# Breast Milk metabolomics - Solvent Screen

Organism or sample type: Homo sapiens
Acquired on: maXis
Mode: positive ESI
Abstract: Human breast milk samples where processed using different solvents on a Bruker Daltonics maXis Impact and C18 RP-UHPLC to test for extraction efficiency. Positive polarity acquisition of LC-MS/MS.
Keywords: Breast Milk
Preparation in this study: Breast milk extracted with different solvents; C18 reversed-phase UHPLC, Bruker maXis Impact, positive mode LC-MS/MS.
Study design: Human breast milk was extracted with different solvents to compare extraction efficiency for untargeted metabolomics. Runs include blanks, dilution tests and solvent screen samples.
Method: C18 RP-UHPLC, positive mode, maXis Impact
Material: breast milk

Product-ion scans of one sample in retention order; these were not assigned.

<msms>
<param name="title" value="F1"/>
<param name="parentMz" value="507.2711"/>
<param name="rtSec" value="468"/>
<mz_array>206.119 217.160 230.925 232.111 281.177 303.184 319.195 325.784 337.203 338.211 348.754 374.763 393.257 507.269</mz_array>
<intensity_array>17 12 13 11 13 12 15 12 69 20 14 12 21 100</intensity_array>
</msms>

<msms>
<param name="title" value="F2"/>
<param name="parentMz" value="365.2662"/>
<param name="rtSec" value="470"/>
<mz_array>149.018 182.159 184.074 197.113 203.054 206.062 264.272 265.288 279.164 305.081 317.178 318.179 335.187 365.263</mz_array>
<intensity_array>10 10 16 11 10 11 14 10 10 11 100 20 63 16</intensity_array>
</msms>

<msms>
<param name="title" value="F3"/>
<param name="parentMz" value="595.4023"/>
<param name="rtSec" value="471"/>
<mz_array>301.199 315.191 316.204 317.179 317.240 318.182 319.181 335.190 336.194 337.194 337.230 358.213 574.523 592.494</mz_array>
<intensity_array>12 3 2 100 3 25 2 77 16 3 3 3 3 2</intensity_array>
</msms>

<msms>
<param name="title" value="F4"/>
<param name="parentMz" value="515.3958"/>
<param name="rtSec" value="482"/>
<mz_array>112.027 121.034 123.028 131.002 223.049 223.087 231.144 295.194 313.204 331.214 350.257 350.759 387.240 405.250</mz_array>
<intensity_array>100 13 9 17 39 9 60 14 14 23 41 11 17 10</intensity_array>
</msms>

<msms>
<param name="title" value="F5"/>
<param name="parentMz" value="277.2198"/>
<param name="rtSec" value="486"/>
<mz_array>81.070 91.056 95.084 105.072 117.072 121.013 129.076 149.027 155.090 191.090 203.091 205.107 255.145 261.223</mz_array>
<intensity_array>8 9 5 7 11 6 6 100 6 10 6 10 6 6</intensity_array>
</msms>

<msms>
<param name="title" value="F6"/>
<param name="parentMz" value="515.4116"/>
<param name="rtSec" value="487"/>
<mz_array>112.032 131.005 223.056 231.152 240.159 295.204 313.215 313.284 331.228 332.229 350.269 350.770 387.252 405.266</mz_array>
<intensity_array>59 47 96 100 21 39 62 23 64 31 97 61 61 25</intensity_array>
</msms>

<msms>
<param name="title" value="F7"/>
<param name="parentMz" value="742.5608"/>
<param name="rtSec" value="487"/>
<mz_array>81.074 121.104 133.105 149.138 263.244 265.261 306.288 339.296 411.235 415.250 601.539 602.540 603.548 604.554</mz_array>
<intensity_array>4 7 5 4 7 8 7 4 4 5 100 54 33 8</intensity_array>
</msms>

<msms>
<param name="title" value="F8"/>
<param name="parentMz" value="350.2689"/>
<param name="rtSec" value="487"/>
<mz_array>131.005 149.016 167.030 184.081 185.084 223.056 230.150 264.278 295.206 313.213 313.273 314.216 331.226 332.230</mz_array>
<intensity_array>42 18 15 49 18 47 18 40 23 100 20 14 92 16</intensity_array>
</msms>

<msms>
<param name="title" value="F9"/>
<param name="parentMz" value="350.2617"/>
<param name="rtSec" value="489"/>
<mz_array>86.094 109.105 125.002 131.001 149.012 170.993 184.075 264.270 265.272 295.200 313.205 314.211 331.220 335.216</mz_array>
<intensity_array>13 10 27 27 10 10 100 37 10 10 12 9 32 11</intensity_array>
</msms>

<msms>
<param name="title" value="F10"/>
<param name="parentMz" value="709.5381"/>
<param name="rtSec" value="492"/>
<mz_array>184.068 185.072 305.238 349.201 351.240 352.243 353.256 354.259 355.260 363.254 378.319 379.272 380.274 381.276</mz_array>
<intensity_array>14 4 2 4 21 3 100 25 4 4 2 79 17 4</intensity_array>
</msms>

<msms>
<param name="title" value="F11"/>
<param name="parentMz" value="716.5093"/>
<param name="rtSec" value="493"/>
<mz_array>81.069 95.082 123.116 175.145 184.070 239.234 263.233 306.274 313.271 359.156 384.183 575.493 576.495 577.499</mz_array>
<intensity_array>7 6 8 6 28 12 7 9 9 7 13 100 46 15</intensity_array>
</msms>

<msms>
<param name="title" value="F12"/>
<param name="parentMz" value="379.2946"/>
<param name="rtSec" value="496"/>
<mz_array>93.073 112.032 149.008 162.985 174.997 214.257 293.255 324.212 335.169 336.179 337.168 355.193 358.246 379.291</mz_array>
<intensity_array>2 2 3 2 2 4 2 2 2 3 3 2 2 100</intensity_array>
</msms>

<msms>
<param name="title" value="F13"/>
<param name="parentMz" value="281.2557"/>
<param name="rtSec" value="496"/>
<mz_array>81.072 91.056 93.073 95.088 97.104 105.072 107.088 109.104 119.089 121.105 133.105 147.121 161.137 175.152</mz_array>
<intensity_array>26 65 56 100 40 75 77 74 94 60 73 77 46 36</intensity_array>
</msms>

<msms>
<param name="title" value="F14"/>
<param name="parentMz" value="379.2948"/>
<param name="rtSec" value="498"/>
<mz_array>95.086 112.996 123.124 184.084 186.222 214.261 215.033 219.069 225.029 302.177 321.223 334.313 339.198 379.293</mz_array>
<intensity_array>5 4 5 4 5 6 5 4 5 4 5 4 4 100</intensity_array>
</msms>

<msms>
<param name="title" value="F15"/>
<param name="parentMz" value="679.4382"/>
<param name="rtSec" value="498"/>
<mz_array>184.080 219.179 321.249 322.251 323.227 325.221 326.226 327.231 351.262 375.239 376.246 379.294 677.423 679.438</mz_array>
<intensity_array>15 1 7 2 2 42 6 1 4 2 1 9 1 100</intensity_array>
</msms>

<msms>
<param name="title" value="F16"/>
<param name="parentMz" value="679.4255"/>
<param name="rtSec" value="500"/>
<mz_array>184.076 185.079 321.243 323.226 325.214 326.218 327.225 337.211 351.256 375.229 376.229 379.285 677.408 679.423</mz_array>
<intensity_array>50 5 14 4 78 11 4 4 9 5 3 9 21 100</intensity_array>
</msms>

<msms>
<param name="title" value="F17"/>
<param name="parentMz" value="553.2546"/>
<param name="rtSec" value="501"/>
<mz_array>88.076 135.070 244.150 277.221 331.891 337.195 340.683 417.342 419.185 420.186 550.628 551.337 551.626 553.255</mz_array>
<intensity_array>3 2 3 2 3 2 2 2 6 6 5 2 4 100</intensity_array>
</msms>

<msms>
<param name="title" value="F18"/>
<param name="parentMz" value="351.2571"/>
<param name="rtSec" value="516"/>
<mz_array>86.098 95.083 125.004 136.045 148.083 169.069 184.077 185.081 230.144 239.094 262.262 264.275 265.282 282.206</mz_array>
<intensity_array>10 9 28 9 8 9 100 17 17 8 9 45 15 9</intensity_array>
</msms>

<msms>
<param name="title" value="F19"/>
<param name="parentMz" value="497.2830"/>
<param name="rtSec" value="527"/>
<mz_array>140.070 184.083 184.143 217.079 227.242 235.050 255.234 270.285 385.153 441.218 442.224 494.563 495.573 497.283</mz_array>
<intensity_array>7 5 5 6 5 5 6 4 6 36 5 8 8 100</intensity_array>
</msms>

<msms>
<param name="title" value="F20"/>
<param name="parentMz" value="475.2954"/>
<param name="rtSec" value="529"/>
<mz_array>140.933 149.997 193.128 209.158 251.047 251.090 252.050 307.108 308.111 309.117 318.165 363.173 364.174 472.343</mz_array>
<intensity_array>5 4 5 5 97 8 22 100 13 5 5 60 17 5</intensity_array>
</msms>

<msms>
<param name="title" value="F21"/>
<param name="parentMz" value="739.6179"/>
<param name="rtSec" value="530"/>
<mz_array>95.088 109.102 135.119 149.136 263.241 265.256 306.286 337.277 339.295 381.304 382.307 383.309 601.528 602.531</mz_array>
<intensity_array>3 3 2 2 4 4 5 3 2 100 29 4 51 13</intensity_array>
</msms>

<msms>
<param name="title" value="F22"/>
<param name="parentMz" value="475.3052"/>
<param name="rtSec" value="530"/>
<mz_array>139.099 147.122 217.134 235.968 251.051 252.053 299.105 307.115 308.117 360.262 363.180 364.180 439.362 472.355</mz_array>
<intensity_array>5 5 5 5 89 15 4 100 23 4 69 12 5 5</intensity_array>
</msms>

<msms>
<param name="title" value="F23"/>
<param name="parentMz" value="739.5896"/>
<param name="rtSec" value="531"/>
<mz_array>95.084 109.099 123.113 135.115 263.231 265.247 306.273 337.265 339.282 381.290 382.292 599.488 601.506 602.509</mz_array>
<intensity_array>4 4 4 7 8 9 8 5 5 39 10 5 100 26</intensity_array>
</msms>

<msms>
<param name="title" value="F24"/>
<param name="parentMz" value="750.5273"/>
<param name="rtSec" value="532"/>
<mz_array>95.084 119.081 131.087 157.098 161.128 184.068 203.176 361.266 362.269 387.283 388.291 390.268 692.480 747.487</mz_array>
<intensity_array>14 12 12 11 17 30 14 100 25 31 13 24 12 12</intensity_array>
</msms>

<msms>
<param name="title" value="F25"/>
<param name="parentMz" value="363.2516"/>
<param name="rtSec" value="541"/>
<mz_array>73.953 116.071 123.112 125.003 139.000 149.024 184.073 264.268 268.272 305.076 316.257 319.225 320.254 334.725</mz_array>
<intensity_array>13 13 13 21 13 21 100 34 16 18 13 11 12 15</intensity_array>
</msms>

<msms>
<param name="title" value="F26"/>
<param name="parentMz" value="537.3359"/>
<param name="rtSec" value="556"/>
<mz_array>113.138 189.131 257.316 279.121 302.176 307.134 311.311 421.132 494.350 497.300 498.309 535.346 535.631 537.337</mz_array>
<intensity_array>4 4 5 5 5 5 7 5 8 19 7 13 5 100</intensity_array>
</msms>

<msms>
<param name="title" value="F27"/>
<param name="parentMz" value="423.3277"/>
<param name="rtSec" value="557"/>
<mz_array>131.004 145.000 155.043 171.003 174.998 184.995 185.017 189.012 199.037 313.287 341.212 343.204 359.224 423.326</mz_array>
<intensity_array>13 14 12 23 37 16 18 24 11 17 13 11 14 100</intensity_array>
</msms>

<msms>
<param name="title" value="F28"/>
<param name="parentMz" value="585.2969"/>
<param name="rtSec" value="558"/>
<mz_array>224.116 227.126 269.115 271.155 284.129 286.143 287.144 297.139 299.153 300.156 301.160 512.264 523.253 583.283</mz_array>
<intensity_array>2 5 3 4 3 16 3 4 100 26 4 3 3 2</intensity_array>
</msms>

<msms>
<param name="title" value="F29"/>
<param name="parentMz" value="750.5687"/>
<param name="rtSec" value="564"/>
<mz_array>119.091 131.093 133.105 163.154 184.083 185.143 292.305 330.290 361.287 362.290 363.298 387.307 389.320 390.292</mz_array>
<intensity_array>18 25 19 23 17 18 18 17 100 38 17 36 17 51</intensity_array>
</msms>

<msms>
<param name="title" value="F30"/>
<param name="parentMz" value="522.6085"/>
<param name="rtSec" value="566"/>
<mz_array>90.981 113.068 131.004 137.014 255.243 255.266 283.269 321.255 363.172 460.374 467.538 481.267 481.442 522.609</mz_array>
<intensity_array>7 7 7 7 10 6 10 8 7 7 6 6 7 100</intensity_array>
</msms>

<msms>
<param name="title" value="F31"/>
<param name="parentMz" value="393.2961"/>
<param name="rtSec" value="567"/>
<mz_array>121.037 123.045 148.058 149.024 150.026 151.087 155.037 165.109 184.074 191.136 206.118 349.236 391.252 393.299</mz_array>
<intensity_array>7 7 7 100 24 7 7 7 9 7 7 9 8 42</intensity_array>
</msms>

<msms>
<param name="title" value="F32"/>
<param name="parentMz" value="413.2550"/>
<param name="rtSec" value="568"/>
<mz_array>95.083 112.043 170.999 188.876 189.012 190.019 242.284 257.268 301.132 302.136 369.026 410.457 411.466 413.253</mz_array>
<intensity_array>13 10 11 10 71 11 13 10 78 25 10 10 18 100</intensity_array>
</msms>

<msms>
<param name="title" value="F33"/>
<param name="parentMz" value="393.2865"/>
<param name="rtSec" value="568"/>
<mz_array>81.069 90.972 111.113 121.026 147.077 149.019 149.058 150.024 217.119 282.247 307.117 349.221 391.198 393.287</mz_array>
<intensity_array>3 3 3 6 3 100 3 12 3 3 3 4 3 19</intensity_array>
</msms>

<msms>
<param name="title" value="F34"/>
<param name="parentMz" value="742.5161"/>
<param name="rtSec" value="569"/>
<mz_array>95.083 109.096 121.098 135.112 184.066 265.247 306.271 308.287 337.266 599.480 601.502 602.506 603.518 604.522</mz_array>
<intensity_array>12 15 9 8 8 12 10 8 8 10 100 45 63 18</intensity_array>
</msms>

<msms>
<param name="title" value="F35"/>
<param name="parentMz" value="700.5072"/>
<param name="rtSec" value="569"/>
<mz_array>95.082 147.111 163.142 184.068 263.231 266.278 279.258 311.249 337.265 338.269 339.277 364.252 365.257 560.497</mz_array>
<intensity_array>10 6 8 86 9 10 18 7 100 18 20 24 13 6</intensity_array>
</msms>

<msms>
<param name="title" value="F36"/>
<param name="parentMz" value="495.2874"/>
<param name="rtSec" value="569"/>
<mz_array>93.893 191.030 193.198 222.106 253.051 317.799 327.245 367.119 447.312 477.807 477.934 492.396 493.214 495.283</mz_array>
<intensity_array>10 10 10 13 11 11 12 11 12 10 11 11 10 100</intensity_array>
</msms>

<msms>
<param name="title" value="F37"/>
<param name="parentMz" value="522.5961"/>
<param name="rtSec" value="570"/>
<mz_array>104.104 127.056 148.979 179.177 184.887 190.898 255.236 270.158 270.281 283.268 298.348 495.852 520.564 522.596</mz_array>
<intensity_array>6 7 6 6 6 10 8 8 9 19 6 6 6 100</intensity_array>
</msms>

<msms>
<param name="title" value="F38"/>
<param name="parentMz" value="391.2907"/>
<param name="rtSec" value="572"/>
<mz_array>92.061 121.031 122.067 147.091 149.025 150.028 185.895 236.892 347.219 362.251 389.208 389.263 389.352 391.292</mz_array>
<intensity_array>10 9 8 8 100 13 9 8 14 9 10 12 14 17</intensity_array>
</msms>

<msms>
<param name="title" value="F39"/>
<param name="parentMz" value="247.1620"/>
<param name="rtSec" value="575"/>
<mz_array>107.057 108.055 121.945 124.085 124.124 125.088 148.083 149.092 165.108 166.111 187.103 189.113 205.109 228.221</mz_array>
<intensity_array>9 6 6 100 8 6 40 6 10 7 6 7 6 7</intensity_array>
</msms>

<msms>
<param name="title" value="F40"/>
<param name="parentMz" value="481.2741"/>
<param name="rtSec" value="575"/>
<mz_array>105.069 107.084 109.101 160.110 200.155 204.151 237.210 253.141 259.173 285.148 299.053 301.140 345.234 481.273</mz_array>
<intensity_array>12 14 16 12 14 12 12 12 14 13 13 12 13 100</intensity_array>
</msms>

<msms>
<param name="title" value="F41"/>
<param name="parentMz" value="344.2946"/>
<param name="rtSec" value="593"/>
<mz_array>116.073 133.100 182.102 191.004 195.042 227.111 244.175 245.178 259.242 300.325 301.152 303.188 328.264 344.295</mz_array>
<intensity_array>6 7 8 6 6 7 7 9 6 6 6 6 10 100</intensity_array>
</msms>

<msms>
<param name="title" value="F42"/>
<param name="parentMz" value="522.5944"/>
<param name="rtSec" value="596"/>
<mz_array>123.114 146.912 155.074 220.999 255.232 264.043 265.191 267.208 270.280 283.264 306.250 314.979 520.435 522.596</mz_array>
<intensity_array>10 9 10 10 15 9 17 11 13 12 9 9 13 100</intensity_array>
</msms>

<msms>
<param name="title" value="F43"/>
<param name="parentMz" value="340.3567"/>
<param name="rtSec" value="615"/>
<mz_array>88.074 98.104 102.090 103.094 123.079 125.094 130.121 142.124 225.171 228.239 259.201 284.292 338.342 340.357</mz_array>
<intensity_array>8 6 5 5 5 5 5 5 5 5 5 5 12 100</intensity_array>
</msms>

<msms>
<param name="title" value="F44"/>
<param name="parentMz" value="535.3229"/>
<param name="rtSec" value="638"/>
<mz_array>177.023 177.163 183.048 184.074 278.805 323.078 382.802 408.770 414.278 443.134 459.813 532.375 533.332 535.325</mz_array>
<intensity_array>11 9 11 9 8 9 9 8 9 8 9 9 11 100</intensity_array>
</msms>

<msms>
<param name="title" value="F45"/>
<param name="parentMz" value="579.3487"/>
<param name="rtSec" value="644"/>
<mz_array>95.084 139.043 153.022 203.040 251.126 284.339 308.273 314.281 486.468 493.234 494.228 527.818 577.352 579.353</mz_array>
<intensity_array>14 12 13 14 13 16 13 17 15 13 12 14 18 100</intensity_array>
</msms>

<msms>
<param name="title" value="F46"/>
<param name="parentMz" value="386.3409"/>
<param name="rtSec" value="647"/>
<mz_array>79.054 109.065 121.101 137.132 146.106 150.141 231.131 237.114 238.800 300.226 339.199 344.193 370.310 386.342</mz_array>
<intensity_array>7 7 7 7 6 7 6 8 6 6 8 6 9 100</intensity_array>
</msms>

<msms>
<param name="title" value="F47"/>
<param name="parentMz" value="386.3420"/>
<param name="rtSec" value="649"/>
<mz_array>136.024 146.095 150.132 159.113 246.186 247.154 268.253 283.147 341.182 341.333 343.196 345.056 371.306 386.339</mz_array>
<intensity_array>10 11 10 10 11 11 11 11 10 13 11 11 14 100</intensity_array>
</msms>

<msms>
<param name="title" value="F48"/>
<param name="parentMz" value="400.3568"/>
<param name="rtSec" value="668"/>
<mz_array>141.991 168.072 172.132 205.114 228.195 230.159 264.279 284.261 291.154 309.186 384.325 385.324 398.193 400.358</mz_array>
<intensity_array>5 4 4 5 4 5 5 8 4 6 13 5 4 100</intensity_array>
</msms>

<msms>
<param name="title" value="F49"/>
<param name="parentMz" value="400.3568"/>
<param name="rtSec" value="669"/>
<mz_array>133.973 138.142 163.125 172.135 174.000 181.071 244.169 274.211 347.312 356.219 370.301 373.963 385.332 400.359</mz_array>
<intensity_array>5 7 6 8 5 5 8 5 6 6 5 5 7 100</intensity_array>
</msms>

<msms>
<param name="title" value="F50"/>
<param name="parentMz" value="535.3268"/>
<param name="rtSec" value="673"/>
<mz_array>99.117 115.050 153.165 190.870 284.329 325.802 344.226 426.803 453.789 483.837 490.242 508.341 533.401 535.321</mz_array>
<intensity_array>16 15 12 9 10 11 9 13 11 11 9 9 9 100</intensity_array>
</msms>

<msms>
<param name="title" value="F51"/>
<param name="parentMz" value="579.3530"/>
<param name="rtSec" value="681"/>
<mz_array>218.751 315.145 349.162 407.364 421.201 509.229 533.341 561.298 562.334 576.279 576.365 577.243 577.453 579.350</mz_array>
<intensity_array>9 15 8 8 8 8 8 10 12 8 11 14 9 100</intensity_array>
</msms>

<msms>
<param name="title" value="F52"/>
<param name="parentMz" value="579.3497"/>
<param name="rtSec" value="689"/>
<mz_array>178.125 186.024 245.087 253.102 325.258 328.233 417.225 445.192 446.258 453.204 493.253 516.929 577.366 579.351</mz_array>
<intensity_array>11 12 13 11 11 13 10 14 15 13 13 14 12 100</intensity_array>
</msms>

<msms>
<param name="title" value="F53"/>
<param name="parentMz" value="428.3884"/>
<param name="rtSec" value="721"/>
<mz_array>151.002 168.003 178.000 179.001 179.102 273.119 275.166 367.125 384.952 391.147 413.353 425.467 426.037 428.387</mz_array>
<intensity_array>6 6 6 6 6 6 7 5 6 6 8 6 6 100</intensity_array>
</msms>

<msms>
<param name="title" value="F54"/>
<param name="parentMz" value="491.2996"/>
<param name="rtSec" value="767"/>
<mz_array>105.074 155.035 156.032 168.013 193.104 197.016 227.084 236.007 265.214 293.104 305.290 341.844 489.301 491.298</mz_array>
<intensity_array>15 17 16 15 15 18 15 15 17 19 15 17 16 100</intensity_array>
</msms>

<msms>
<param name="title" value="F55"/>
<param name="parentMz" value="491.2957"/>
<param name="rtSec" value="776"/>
<mz_array>125.058 141.016 144.998 180.985 215.105 221.008 244.085 312.156 363.792 373.233 488.390 489.309 489.449 491.297</mz_array>
<intensity_array>12 10 10 12 10 12 11 10 18 10 10 12 10 100</intensity_array>
</msms>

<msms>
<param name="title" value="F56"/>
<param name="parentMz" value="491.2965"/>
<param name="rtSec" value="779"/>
<mz_array>156.146 172.881 174.995 231.811 232.948 266.173 269.080 273.119 355.146 407.958 434.249 449.180 489.301 491.297</mz_array>
<intensity_array>12 10 11 10 9 9 9 10 11 9 9 9 11 100</intensity_array>
</msms>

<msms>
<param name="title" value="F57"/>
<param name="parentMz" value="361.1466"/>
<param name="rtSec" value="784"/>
<mz_array>101.887 116.988 193.165 199.153 205.002 222.020 261.186 268.295 308.158 313.198 315.145 321.222 359.206 361.145</mz_array>
<intensity_array>11 10 9 10 9 9 9 9 9 17 9 10 17 100</intensity_array>
</msms>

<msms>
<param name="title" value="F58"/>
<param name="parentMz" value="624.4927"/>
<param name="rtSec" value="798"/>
<mz_array>150.139 213.845 219.010 228.997 245.931 266.926 359.193 395.973 413.979 415.968 540.007 541.003 560.017 622.029</mz_array>
<intensity_array>8 8 8 7 8 8 9 8 8 11 12 13 8 100</intensity_array>
</msms>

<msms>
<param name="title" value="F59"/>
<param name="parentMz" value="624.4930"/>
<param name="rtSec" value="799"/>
<mz_array>77.050 103.009 107.082 289.965 291.999 393.969 395.986 455.984 476.016 477.999 540.006 541.993 558.014 622.027</mz_array>
<intensity_array>8 9 8 8 8 10 12 15 8 11 21 8 10 100</intensity_array>
</msms>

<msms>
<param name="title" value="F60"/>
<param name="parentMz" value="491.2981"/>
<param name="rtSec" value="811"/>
<mz_array>143.860 150.983 175.084 247.313 318.350 330.816 334.801 357.255 368.188 400.754 449.066 489.185 489.305 491.294</mz_array>
<intensity_array>11 8 8 10 12 8 13 8 10 10 11 10 9 100</intensity_array>
</msms>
